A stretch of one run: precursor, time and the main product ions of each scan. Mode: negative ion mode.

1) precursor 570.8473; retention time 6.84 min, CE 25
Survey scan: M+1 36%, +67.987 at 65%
(174.9559, 32), (298.2939, 17), (304.9153, 100), (322.0593, 15), (349.9951, 16), (434.8739, 29), (455.4001, 19), (469.7502, 19), (562.2098, 19)

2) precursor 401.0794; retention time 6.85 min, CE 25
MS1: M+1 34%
(112.9851, 100), (174.9558, 9), (180.9733, 19), (217.1309, 10), (248.9102, 10), (263.9665, 9), (264.9388, 23), (313.1002, 21), (331.1127, 40), (357.0901, 37)

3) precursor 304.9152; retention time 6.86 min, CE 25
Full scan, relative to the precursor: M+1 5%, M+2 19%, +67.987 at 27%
(146.9609, 17), (174.9560, 100), (304.9161, 4)

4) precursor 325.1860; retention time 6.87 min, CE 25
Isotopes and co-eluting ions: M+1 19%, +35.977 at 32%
(104.9535, 5), (126.9051, 7), (144.9030, 5), (146.9611, 9), (174.9562, 9), (189.0081, 40), (210.9491, 4), (214.0795, 11), (279.8587, 6), (325.1842, 100)

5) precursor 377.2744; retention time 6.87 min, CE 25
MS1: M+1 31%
(104.9530, 100), (216.0340, 36), (240.9647, 41), (360.8631, 25), (374.2106, 25)

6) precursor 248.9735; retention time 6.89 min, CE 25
(112.9850, 100), (180.9122, 10), (180.9238, 4), (248.9741, 73)

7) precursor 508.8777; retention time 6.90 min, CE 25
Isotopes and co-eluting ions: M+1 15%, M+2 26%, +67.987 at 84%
(100.5292, 3), (174.9561, 42), (213.6498, 10), (284.5517, 4), (301.9527, 4), (304.9152, 100)

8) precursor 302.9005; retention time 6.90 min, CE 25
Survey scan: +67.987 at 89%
(100.0632, 6), (146.9599, 9), (166.9239, 100), (171.1948, 7), (174.9564, 22), (216.0343, 14)

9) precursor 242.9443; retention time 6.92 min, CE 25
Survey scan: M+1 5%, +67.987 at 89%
(146.9608, 27), (174.9560, 100)

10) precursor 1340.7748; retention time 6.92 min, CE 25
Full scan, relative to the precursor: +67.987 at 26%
(83.9661, 9), (84.8921, 11), (87.0079, 57), (101.0238, 12), (290.0890, 100), (407.0471, 10), (741.4513, 11), (1340.7823, 46)

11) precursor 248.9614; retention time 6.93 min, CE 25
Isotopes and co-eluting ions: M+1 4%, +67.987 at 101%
(112.9850, 100), (180.9122, 9), (180.9240, 4)

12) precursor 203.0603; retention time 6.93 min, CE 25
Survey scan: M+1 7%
(114.9381, 6), (118.9656, 10), (156.9994, 8), (158.9976, 4), (161.0130, 100), (203.0603, 22)

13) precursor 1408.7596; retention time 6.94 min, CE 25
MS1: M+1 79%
(112.0985, 38), (232.8909, 36), (246.2959, 38), (290.0902, 100), (337.3351, 37), (364.7655, 40)

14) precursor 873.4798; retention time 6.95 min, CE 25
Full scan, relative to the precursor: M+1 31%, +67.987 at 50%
(241.0131, 18), (472.4911, 18), (526.9001, 16), (698.9872, 15), (762.9952, 18), (805.4913, 100), (809.2719, 16)

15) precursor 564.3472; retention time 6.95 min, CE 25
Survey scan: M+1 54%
(135.0931, 7), (188.2089, 6), (306.1948, 8), (510.3928, 7), (564.3456, 100)

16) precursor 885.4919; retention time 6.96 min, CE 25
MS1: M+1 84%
(91.9197, 30), (112.9852, 47), (181.9054, 32), (279.2338, 100), (327.2352, 38), (817.5046, 80), (846.8639, 32)

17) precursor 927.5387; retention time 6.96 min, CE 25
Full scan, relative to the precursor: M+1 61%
(112.9851, 11), (125.0054, 11), (152.9958, 100), (217.9429, 12), (418.8767, 13), (435.2507, 51), (498.0211, 10), (791.5088, 11), (793.9913, 13), (927.5452, 23)

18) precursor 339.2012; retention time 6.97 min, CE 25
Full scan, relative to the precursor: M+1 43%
(109.9783, 5), (134.9767, 6), (202.9677, 6), (203.9371, 7), (339.2013, 100)

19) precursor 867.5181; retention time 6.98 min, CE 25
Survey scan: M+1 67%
(92.0883, 29), (112.9847, 37), (188.0777, 27), (214.2503, 39), (214.2702, 42), (283.2448, 52), (327.2295, 50), (329.2491, 100), (807.5449, 59), (867.5187, 37)

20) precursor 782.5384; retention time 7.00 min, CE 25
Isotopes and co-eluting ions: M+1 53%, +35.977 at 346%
(131.1784, 24), (161.2991, 25), (299.2596, 33), (303.2344, 100)

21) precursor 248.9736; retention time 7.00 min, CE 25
(112.9849, 100), (180.9122, 8), (180.9238, 4), (248.9740, 77)

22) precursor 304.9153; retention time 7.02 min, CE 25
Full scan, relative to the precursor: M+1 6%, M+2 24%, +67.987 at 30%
(146.9609, 18), (174.9560, 100), (304.9152, 3)

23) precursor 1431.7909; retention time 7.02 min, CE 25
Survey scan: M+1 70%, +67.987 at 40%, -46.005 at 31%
(89.0232, 24), (113.0239, 21), (154.0508, 25), (197.1015, 24), (213.8875, 100), (310.2704, 25), (361.2138, 26), (558.9562, 24), (1164.8618, 27), (1356.8483, 26)

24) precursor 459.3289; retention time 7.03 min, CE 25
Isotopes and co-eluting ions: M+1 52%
(174.9556, 8), (215.2633, 5), (254.9213, 5), (459.3295, 100)

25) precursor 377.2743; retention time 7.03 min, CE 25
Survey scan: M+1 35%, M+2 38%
(79.0542, 20), (104.9531, 100), (112.9847, 31), (174.9553, 45), (216.0181, 32), (216.0372, 34), (345.9706, 27), (346.0187, 25), (366.8119, 35), (368.2676, 26)

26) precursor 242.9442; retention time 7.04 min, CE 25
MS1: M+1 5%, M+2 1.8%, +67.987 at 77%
(146.9608, 26), (174.9560, 100)

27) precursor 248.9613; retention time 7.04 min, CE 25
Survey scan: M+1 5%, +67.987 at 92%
(112.9850, 100), (180.9122, 8), (180.9239, 3)

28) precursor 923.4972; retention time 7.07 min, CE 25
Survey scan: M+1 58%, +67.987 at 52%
(112.9848, 13), (241.0122, 20), (253.2188, 24), (301.9471, 20), (303.2350, 31), (304.8689, 13), (389.2117, 13), (448.9855, 12), (658.8614, 14), (855.5078, 100)

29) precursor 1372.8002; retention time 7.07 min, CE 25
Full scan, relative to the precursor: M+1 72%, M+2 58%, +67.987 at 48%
(87.0078, 54), (153.1823, 29), (290.0896, 100), (427.4420, 30), (546.9549, 29), (896.0500, 31)

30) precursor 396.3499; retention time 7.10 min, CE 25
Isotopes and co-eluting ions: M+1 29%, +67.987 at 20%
(91.9036, 2), (174.9558, 4), (191.9465, 17), (192.9285, 3), (301.9037, 5), (308.0447, 2), (352.3586, 4), (396.3496, 100)

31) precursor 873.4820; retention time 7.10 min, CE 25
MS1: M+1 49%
(87.9192, 34), (190.1872, 40), (215.8606, 73), (267.2336, 43), (320.1461, 45), (805.4976, 100)

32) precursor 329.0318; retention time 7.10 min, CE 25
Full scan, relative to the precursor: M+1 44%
(90.9326, 45), (124.9465, 21), (146.9236, 62), (146.9604, 24), (174.9561, 100), (192.9305, 51), (197.0607, 79), (241.0518, 55), (282.8569, 22), (301.9542, 32)

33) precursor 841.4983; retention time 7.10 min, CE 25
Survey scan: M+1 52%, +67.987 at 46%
(81.3624, 16), (87.1039, 19), (112.9849, 100), (124.5628, 18), (131.5826, 16), (323.6088, 20), (335.4137, 21)

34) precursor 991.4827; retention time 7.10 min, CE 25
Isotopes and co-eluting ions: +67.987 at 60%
(112.2903, 43), (112.9849, 43), (855.5038, 100)

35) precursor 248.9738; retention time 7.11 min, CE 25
(112.9850, 100), (180.9125, 9), (180.9241, 3), (248.9741, 87)

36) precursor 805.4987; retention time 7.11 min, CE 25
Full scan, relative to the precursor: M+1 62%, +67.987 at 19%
(152.9949, 12), (215.0802, 19), (241.0126, 21), (253.2180, 28), (267.2336, 92), (281.2503, 23), (283.2442, 29), (327.2343, 55), (596.5821, 10), (805.4965, 100)

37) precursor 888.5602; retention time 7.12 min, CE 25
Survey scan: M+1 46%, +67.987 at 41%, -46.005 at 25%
(112.9851, 100), (217.9895, 6), (230.0666, 6), (438.1413, 6), (870.2034, 7)

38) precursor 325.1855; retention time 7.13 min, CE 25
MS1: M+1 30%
(78.0393, 4), (104.9535, 5), (126.9048, 7), (144.9037, 5), (145.9405, 5), (174.9561, 6), (189.0077, 30), (256.8639, 5), (279.8600, 4), (325.1845, 100)

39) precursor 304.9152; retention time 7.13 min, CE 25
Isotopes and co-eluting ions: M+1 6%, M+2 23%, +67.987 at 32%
(146.9608, 17), (174.9560, 100), (304.9155, 4)

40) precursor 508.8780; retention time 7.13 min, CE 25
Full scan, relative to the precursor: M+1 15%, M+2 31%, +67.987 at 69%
(174.9558, 39), (214.1253, 9), (236.9388, 4), (304.9152, 100), (467.4831, 4)

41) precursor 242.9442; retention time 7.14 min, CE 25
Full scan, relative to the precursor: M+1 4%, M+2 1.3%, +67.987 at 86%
(146.9609, 27), (174.9560, 100)

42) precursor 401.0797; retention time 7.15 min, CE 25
(112.9849, 100), (174.9555, 12), (180.9740, 18), (216.2243, 16), (264.8756, 10), (264.9401, 28), (313.1022, 13), (331.1097, 50), (333.0039, 12), (357.0909, 29)

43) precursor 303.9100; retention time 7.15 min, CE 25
(97.1276, 65), (145.1828, 64), (222.1868, 60), (235.9270, 100), (288.7630, 62), (301.9529, 100)

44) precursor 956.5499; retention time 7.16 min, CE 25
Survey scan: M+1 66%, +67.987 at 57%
(112.9851, 100), (180.9726, 12), (187.1201, 12), (356.2610, 12), (392.3319, 11)

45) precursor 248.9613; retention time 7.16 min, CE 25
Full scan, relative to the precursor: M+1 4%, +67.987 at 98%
(112.9849, 100), (180.9125, 9), (180.9728, 3)

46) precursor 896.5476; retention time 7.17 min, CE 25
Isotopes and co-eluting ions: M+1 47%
(112.9852, 51), (173.5661, 31), (213.6556, 100), (301.2198, 88), (309.4704, 32), (708.7057, 30)

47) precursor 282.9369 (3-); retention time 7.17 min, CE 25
(129.6738, 12), (146.9610, 100), (146.9823, 21), (152.9785, 14), (189.0060, 13), (214.2356, 33), (214.2562, 14), (214.9504, 28), (239.0333, 16), (501.8813, 16)

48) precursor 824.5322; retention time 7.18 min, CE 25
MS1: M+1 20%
(125.0970, 46), (171.1028, 100), (199.1336, 32), (201.1133, 61), (213.9839, 94), (227.2030, 36), (252.2675, 32), (255.2343, 98), (335.0840, 38), (560.5476, 35)

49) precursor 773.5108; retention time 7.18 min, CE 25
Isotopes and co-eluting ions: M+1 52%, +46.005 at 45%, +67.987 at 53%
(85.0905, 31), (100.2580, 28), (102.0220, 29), (112.9851, 100), (117.7032, 28), (125.4344, 29), (214.4588, 87), (295.4384, 29)

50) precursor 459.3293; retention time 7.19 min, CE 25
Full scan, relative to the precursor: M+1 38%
(102.9561, 10), (160.8919, 8), (186.2337, 8), (214.0826, 32), (254.9202, 12), (266.8742, 11), (331.7549, 9), (459.3300, 100)

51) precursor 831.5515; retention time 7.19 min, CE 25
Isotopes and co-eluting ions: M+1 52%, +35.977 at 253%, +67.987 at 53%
(106.0882, 9), (112.9850, 100), (197.7951, 8), (253.2193, 22), (279.2343, 18), (415.2364, 9), (703.5447, 11)

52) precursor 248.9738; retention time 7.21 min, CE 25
(112.9849, 100), (180.9124, 10), (180.9242, 4), (248.9740, 92)

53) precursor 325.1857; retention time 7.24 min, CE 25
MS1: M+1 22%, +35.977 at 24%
(104.9537, 6), (144.9032, 4), (156.8597, 4), (174.9566, 9), (189.0078, 39), (279.8571, 6), (325.1840, 100)

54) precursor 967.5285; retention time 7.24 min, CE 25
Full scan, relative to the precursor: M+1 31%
(112.9848, 100), (132.9307, 19), (135.8477, 19), (262.7257, 24), (571.2818, 22), (648.1445, 22), (870.8281, 24)

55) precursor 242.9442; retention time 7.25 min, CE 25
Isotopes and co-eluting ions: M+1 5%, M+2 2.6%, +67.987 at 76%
(146.9608, 27), (174.9560, 100)

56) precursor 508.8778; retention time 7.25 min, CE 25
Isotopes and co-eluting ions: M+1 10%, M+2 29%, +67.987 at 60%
(174.9561, 46), (260.2699, 4), (301.9493, 8), (304.9154, 100), (420.2581, 4)

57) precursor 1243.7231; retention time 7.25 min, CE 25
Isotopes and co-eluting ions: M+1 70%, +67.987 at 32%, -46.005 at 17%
(89.0236, 35), (113.0238, 79), (146.1580, 35), (161.0460, 44), (216.1123, 54), (328.8793, 35), (340.8599, 35), (793.5471, 35), (1043.3875, 37), (1197.7146, 100)

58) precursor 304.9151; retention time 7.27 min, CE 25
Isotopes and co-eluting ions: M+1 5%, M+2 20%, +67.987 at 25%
(146.9609, 16), (174.9560, 100), (304.9138, 3)

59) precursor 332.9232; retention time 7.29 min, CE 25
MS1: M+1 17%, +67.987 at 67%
(100.9795, 4), (112.9850, 100), (114.9892, 5), (151.0541, 5), (174.9572, 6), (180.9739, 9), (196.8872, 6), (265.1492, 22)

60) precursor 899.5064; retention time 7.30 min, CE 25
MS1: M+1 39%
(78.9581, 47), (112.9849, 88), (152.9951, 28), (171.0056, 100), (253.2183, 67), (301.9035, 40), (666.9818, 25), (671.4618, 24), (831.5091, 56), (899.5060, 59)

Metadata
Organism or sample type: Homo sapiens
MS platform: ABI Sciex 6600 TripleTOF
Preparation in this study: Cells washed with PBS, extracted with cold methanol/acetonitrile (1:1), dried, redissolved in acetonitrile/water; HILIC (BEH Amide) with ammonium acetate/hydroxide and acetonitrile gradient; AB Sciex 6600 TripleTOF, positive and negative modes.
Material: Cultured cells
Genotype: wild type
Strain: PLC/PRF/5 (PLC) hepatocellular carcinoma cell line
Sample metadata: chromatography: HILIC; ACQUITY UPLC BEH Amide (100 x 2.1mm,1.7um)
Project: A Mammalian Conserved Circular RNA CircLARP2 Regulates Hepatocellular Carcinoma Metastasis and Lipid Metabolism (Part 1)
